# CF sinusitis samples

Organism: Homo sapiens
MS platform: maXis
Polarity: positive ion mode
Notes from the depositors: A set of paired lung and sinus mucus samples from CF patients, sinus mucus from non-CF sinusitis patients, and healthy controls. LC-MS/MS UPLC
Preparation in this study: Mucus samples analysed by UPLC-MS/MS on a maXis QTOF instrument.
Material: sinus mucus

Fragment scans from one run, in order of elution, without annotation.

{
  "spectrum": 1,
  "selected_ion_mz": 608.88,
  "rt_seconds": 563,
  "mz": [606.40,606.36,546.29,540.77,538.81,523.21,522.20,491.40,421.29,417.23,392.33,390.85,390.25,389.34,338.96,336.93,315.90,282.29,270.98,269.15,268.95,251.44,251.09,247.54,242.93,227.95,226.95,202.58,200.96,198.96,160.97,158.97,152.56],
  "ab": [16,21,11,5,13,15,18,7,11,11,13,8,9,12,14,12,13,15,7,12,16,4,18,8,17,13,12,5,100,8,8,18,16]
}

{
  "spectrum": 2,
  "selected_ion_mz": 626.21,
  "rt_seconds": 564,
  "mz": [624.38,623.40,588.20,587.20,586.20,585.18,518.77,491.35,489.90,450.84,448.21,423.33,420.91,405.35,381.29,362.16,354.88,353.94,336.92,333.04,300.89,298.92,288.93,286.95,286.04,285.93,283.09,255.12,226.96,225.11,216.91,200.95,160.96,158.96,146.98,123.12],
  "ab": [14,16,19,20,41,100,14,15,15,19,16,21,14,21,16,16,17,14,21,20,20,14,16,15,16,18,22,16,13,25,16,17,20,40,14,20]
}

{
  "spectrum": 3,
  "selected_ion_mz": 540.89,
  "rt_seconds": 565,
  "mz": [540.53,539.29,538.81,538.69,538.59,538.29,520.59,483.90,479.33,475.37,470.83,454.84,431.37,420.87,404.80,386.84,365.85,362.85,358.22,322.87,308.89,301.88,273.18,270.98,269.97,255.12,245.16,241.11,226.96,200.95,181.95,178.09,137.23,137.07,136.92,135.01],
  "ab": [51,46,29,26,31,22,24,21,28,25,43,27,20,27,33,34,30,28,42,17,24,34,32,23,24,40,22,44,31,100,32,37,21,43,32,43]
}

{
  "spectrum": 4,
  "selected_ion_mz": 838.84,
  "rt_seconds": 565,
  "mz": [838.45,836.64,835.66,817.56,780.49,777.60,768.54,756.56,698.74,662.24,658.79,655.58,654.61,634.87,567.88,566.90,566.89,499.92,477.36,465.52,441.30,434.88,431.92,430.92,385.23,369.35,364.92,363.96,362.92,361.28,335.01,294.94,277.13,226.95,184.08,92.98],
  "ab": [28,23,21,19,20,20,28,25,20,20,19,19,20,20,23,30,22,18,19,20,25,30,23,100,28,19,26,19,42,19,19,24,19,83,42,21]
}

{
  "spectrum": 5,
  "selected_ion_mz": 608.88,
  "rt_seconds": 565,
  "mz": [606.41,605.39,587.28,562.33,516.88,497.85,466.88,403.23,382.84,378.92,351.17,342.90,337.44,336.93,335.50,305.30,302.87,291.94,273.43,273.31,270.98,268.97,265.95,252.89,234.95,209.08,201.95,201.21,200.95,185.86,173.00,137.20,135.00,132.99,123.12,117.09],
  "ab": [8,8,14,6,9,15,8,9,10,13,6,7,4,14,5,15,7,16,4,10,16,6,10,12,9,8,9,6,100,4,16,10,13,17,11,9]
}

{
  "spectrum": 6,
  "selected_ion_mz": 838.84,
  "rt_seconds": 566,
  "mz": [836.67,835.67,835.60,835.52,777.58,760.86,720.71,704.07,656.31,646.74,641.75,638.83,634.87,589.81,567.89,498.91,474.80,437.87,434.64,430.92,382.31,362.93,294.94,267.13,242.92,227.95,226.95,218.49,216.91,207.05,186.07,184.08,175.95,160.01,158.96,124.02],
  "ab": [25,23,24,22,31,22,22,26,23,34,28,22,38,41,31,44,26,31,28,100,23,94,23,33,28,28,39,27,22,33,22,34,30,22,44,36]
}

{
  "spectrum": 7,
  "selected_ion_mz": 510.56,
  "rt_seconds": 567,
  "mz": [510.89,510.85,510.80,510.64,510.56,510.36,508.55,508.33,508.25,507.33,492.54,450.50,450.22,442.30,441.30,441.22,434.89,398.80,390.86,376.35,374.15,342.85,326.87,309.10,296.33,288.93,286.32,283.32,267.27,255.13,239.97,226.95,200.95,142.01,126.06],
  "ab": [12,19,27,43,100,53,53,36,39,31,60,27,27,43,56,25,42,27,30,41,5,47,23,53,22,30,36,44,27,40,18,99,35,15,46]
}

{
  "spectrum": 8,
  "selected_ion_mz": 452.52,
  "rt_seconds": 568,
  "mz": [452.74,452.52,393.21,388.25,385.20,382.30,320.13,308.16,301.14,277.13,230.92,219.17,197.98,193.08,186.90,170.12,158.97,135.00],
  "ab": [2,100,12,10,6,7,8,13,6,6,2,15,9,6,12,11,5,6]
}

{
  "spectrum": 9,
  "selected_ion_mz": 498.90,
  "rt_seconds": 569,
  "mz": [496.84,420.86,413.18,367.90,322.86,320.87,319.01,295.11,281.01,270.07,267.12,266.10,253.12,230.92,228.97,227.96,227.59,226.95,197.08,183.06,174.11,163.03,159.97,159.15,159.11,159.09,158.97,149.13,123.04],
  "ab": [10,12,12,15,11,17,14,9,11,10,19,12,19,22,4,18,6,95,15,16,17,12,11,13,7,8,100,22,18]
}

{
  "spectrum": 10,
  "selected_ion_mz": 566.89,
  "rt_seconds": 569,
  "mz": [567.27,566.84,566.63,565.37,564.38,563.03,561.41,460.81,454.83,450.29,425.19,416.18,413.38,408.89,393.33,390.87,388.86,370.89,362.86,340.91,316.90,315.90,292.09,261.13,252.04,249.16,240.92,239.03,237.11,229.06,228.96,226.95,226.74,200.95,158.97,90.98],
  "ab": [4,9,6,10,7,5,4,5,5,8,8,6,7,8,4,5,8,9,7,5,11,7,4,7,7,8,13,7,6,3,8,100,4,9,28,9]
}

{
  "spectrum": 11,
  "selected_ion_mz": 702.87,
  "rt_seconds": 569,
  "mz": [702.55,633.40,564.49,560.47,529.96,524.83,501.21,493.31,481.85,479.20,466.54,462.81,440.89,430.91,399.31,395.12,382.90,381.31,366.89,365.27,363.93,362.92,359.22,357.16,342.17,300.88,294.93,239.96,228.96,227.95,226.95,200.94,184.07,183.59,162.05,158.96],
  "ab": [12,9,12,13,13,15,11,10,10,15,10,14,10,24,14,15,14,11,9,17,20,41,10,16,12,15,26,17,13,11,100,17,11,11,13,10]
}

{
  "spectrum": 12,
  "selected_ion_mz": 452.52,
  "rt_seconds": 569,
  "mz": [452.52,449.20,383.14,371.17,364.21,324.88,322.91,322.86,267.06,254.29,239.08,228.27,191.11,162.94,156.93,122.95],
  "ab": [100,7,8,12,7,9,11,13,8,12,9,8,11,9,7,8]
}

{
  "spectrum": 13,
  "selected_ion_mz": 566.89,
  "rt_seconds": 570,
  "mz": [565.30,564.83,531.36,521.45,508.83,503.28,502.87,478.38,459.39,458.85,420.84,416.20,412.83,402.88,347.90,340.90,323.86,301.14,300.89,282.28,276.93,248.91,242.93,231.94,229.69,228.96,227.96,227.25,227.10,226.95,224.94,216.93,174.95,162.05,158.96,90.98],
  "ab": [10,9,7,7,6,10,8,6,8,4,9,10,11,6,8,6,12,12,7,8,7,10,9,7,5,10,10,5,4,100,12,11,12,8,41,12]
}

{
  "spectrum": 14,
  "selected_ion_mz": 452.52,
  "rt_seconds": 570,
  "mz": [452.67,452.52,452.25,450.60,430.85,414.27,371.15,322.87,302.90,301.88,292.16,270.32,262.25,256.32,243.29,228.27,200.95,135.00],
  "ab": [11,100,9,9,10,11,7,6,10,8,10,8,9,14,8,11,8,11]
}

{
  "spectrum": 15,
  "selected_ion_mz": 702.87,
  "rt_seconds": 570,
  "mz": [702.56,700.56,700.51,699.46,699.17,679.84,670.97,589.24,545.45,542.90,529.45,524.31,498.84,483.32,475.30,432.81,430.92,386.93,376.89,363.94,362.93,339.29,324.88,307.18,303.22,294.94,288.18,228.95,227.95,227.11,226.99,226.95,184.07,159.00,158.97,110.03],
  "ab": [11,8,9,9,9,9,11,11,7,9,8,10,7,8,7,7,24,8,7,7,29,8,7,8,10,24,10,10,7,11,10,100,7,7,16,11]
}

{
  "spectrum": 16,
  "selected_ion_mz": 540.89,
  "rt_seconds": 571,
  "mz": [541.16,540.85,538.96,538.59,538.32,476.84,473.30,470.25,455.24,402.82,341.12,334.94,300.90,283.27,270.98,257.17,256.90,230.93,226.96,207.13,202.51,201.96,201.86,201.66,200.95,199.27,174.95,165.94,158.96,149.02,123.12],
  "ab": [12,16,4,12,12,19,14,13,16,24,15,12,22,14,18,11,17,5,13,21,4,12,10,5,100,6,15,20,26,20,18]
}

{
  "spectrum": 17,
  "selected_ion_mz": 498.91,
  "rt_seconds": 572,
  "mz": [498.80,497.39,404.80,390.85,359.23,345.07,322.88,300.89,294.94,269.14,248.09,226.95,200.95,186.92,161.54,160.17,158.96,158.90,150.13,123.73],
  "ab": [10,13,16,13,13,14,9,14,18,11,11,94,11,15,9,5,100,7,12,8]
}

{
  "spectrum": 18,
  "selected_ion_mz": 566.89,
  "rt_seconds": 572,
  "mz": [564.54,549.59,543.33,533.50,520.81,497.27,492.55,465.30,442.80,432.85,431.85,420.81,404.82,392.85,391.87,391.17,390.85,377.22,365.02,336.22,294.93,227.96,227.06,226.95,208.94,174.97,159.97,158.97,146.99],
  "ab": [9,10,18,9,4,14,8,10,8,9,11,9,10,10,18,12,3,9,10,9,4,12,4,100,11,18,16,70,13]
}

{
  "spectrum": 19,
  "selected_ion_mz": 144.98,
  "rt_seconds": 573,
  "mz": [133.96,131.96,126.44,124.08,123.96,122.33,121.97,105.96,105.35,103.96],
  "ab": [44,75,28,47,33,13,100,48,19,87]
}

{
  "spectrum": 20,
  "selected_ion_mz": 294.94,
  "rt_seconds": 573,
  "mz": [237.10,235.12,217.03,170.10,158.96,151.12,121.97,117.96,90.98],
  "ab": [51,44,34,30,100,42,37,34,53]
}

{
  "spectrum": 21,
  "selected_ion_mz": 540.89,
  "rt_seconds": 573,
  "mz": [541.15,540.55,539.32,538.59,521.80,471.38,435.18,425.16,378.93,373.08,340.18,327.24,322.92,322.88,313.07,280.99,280.20,265.96,256.26,244.97,226.95,203.60,201.00,200.95,197.98,173.07,158.97,145.93,129.99],
  "ab": [11,5,19,5,10,13,10,8,9,10,11,8,4,18,4,13,16,13,9,13,15,7,3,100,18,13,12,15,20]
}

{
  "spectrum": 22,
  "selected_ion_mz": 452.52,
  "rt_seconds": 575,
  "mz": [452.59,452.52,452.41,452.38,452.22,447.10,446.92,445.81,436.16,423.02,413.26,408.99,408.90,371.18,340.15,323.87,313.90,305.24,301.14,298.30,273.25,262.91,256.29,245.94,232.92,230.93,228.27,183.05,182.05,136.94,97.10],
  "ab": [8,100,5,8,8,5,3,4,6,9,8,6,9,10,4,8,8,12,7,9,9,1,6,9,4,8,9,1,4,7,9]
}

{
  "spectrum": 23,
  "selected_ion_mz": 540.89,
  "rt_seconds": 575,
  "mz": [541.28,541.13,539.34,538.57,537.58,534.85,445.37,431.85,421.82,416.21,386.25,357.15,346.86,339.49,336.92,309.13,300.88,293.18,290.89,270.98,226.96,205.12,203.29,203.06,202.99,201.96,200.96,160.05,123.04,67.33],
  "ab": [21,18,28,24,22,21,19,7,36,13,24,41,28,33,32,7,28,27,27,29,39,40,17,27,31,29,100,13,44,4]
}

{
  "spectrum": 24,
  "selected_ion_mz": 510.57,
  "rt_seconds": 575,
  "mz": [510.57,510.34,508.58,508.34,507.67,505.43,496.99,493.55,492.54,469.35,453.35,448.25,441.30,394.35,360.85,351.18,350.20,344.89,322.36,308.90,290.07,288.84,286.32,283.33,282.31,272.30,261.16,259.28,254.29,245.26,238.92,205.08,200.95,140.96,123.04],
  "ab": [100,21,14,14,5,6,12,25,21,18,12,17,7,13,22,17,18,13,20,13,17,17,27,13,11,17,23,17,24,15,23,20,14,15,24]
}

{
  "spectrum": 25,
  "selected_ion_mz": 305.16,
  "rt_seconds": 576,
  "mz": [305.15,265.66,265.42,249.11,213.25,212.24,150.13,93.06,91.05],
  "ab": [92,18,23,23,100,38,28,41,44]
}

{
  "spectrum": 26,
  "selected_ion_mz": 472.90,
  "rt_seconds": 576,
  "mz": [473.29,471.37,471.32,471.27,455.15,432.14,426.89,422.83,362.31,283.13,279.12,240.92,226.96,223.12,207.01,203.06,200.96,173.38,172.78,172.37,146.98,137.06,132.99,123.04],
  "ab": [36,57,100,37,28,25,42,21,39,34,31,53,46,26,38,27,43,23,11,8,66,57,57,44]
}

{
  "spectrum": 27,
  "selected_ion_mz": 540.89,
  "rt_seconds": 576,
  "mz": [539.29,538.60,537.57,537.41,523.38,500.29,499.27,497.27,497.09,482.82,474.26,456.27,408.91,403.15,341.24,336.93,310.93,297.17,292.03,281.94,270.99,266.97,265.97,226.95,216.92,201.97,201.54,200.95,200.38,194.09,193.12,158.96,153.06,135.00,129.99,129.60],
  "ab": [25,37,18,20,14,16,20,25,17,16,18,19,21,16,24,60,14,18,17,20,49,30,18,40,18,24,17,100,21,26,20,33,24,28,21,19]
}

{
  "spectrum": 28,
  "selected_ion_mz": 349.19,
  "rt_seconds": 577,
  "mz": [349.18,258.78,256.09,193.05],
  "ab": [100,29,33,30]
}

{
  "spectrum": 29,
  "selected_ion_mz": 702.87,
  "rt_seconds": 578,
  "mz": [703.22,700.43,699.22,665.45,659.29,605.56,592.80,560.84,543.03,526.87,526.82,524.84,514.89,502.84,487.14,444.88,430.92,382.31,378.92,363.94,363.25,362.93,362.60,341.20,314.90,294.94,229.01,227.95,226.95,216.93,200.95,165.10,158.97,150.97,142.96,109.10],
  "ab": [6,6,6,6,6,6,6,9,8,6,7,7,6,9,7,9,19,7,6,6,7,19,8,7,6,15,6,8,100,9,7,8,23,6,8,6]
}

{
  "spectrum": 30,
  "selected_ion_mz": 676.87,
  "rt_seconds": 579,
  "mz": [674.55,634.27,606.79,582.88,520.14,482.83,473.85,473.35,435.25,428.99,408.90,404.92,385.18,344.91,337.92,336.93,333.25,319.19,302.85,277.18,270.98,252.97,250.60,227.96,226.95,208.94,200.95,189.10,186.08,185.08,184.10,184.07,158.96,158.70,149.94,73.41],
  "ab": [9,9,8,9,8,10,9,9,8,10,12,10,9,9,11,21,8,9,8,11,19,9,8,10,20,10,52,10,9,8,10,100,19,9,8,11]
}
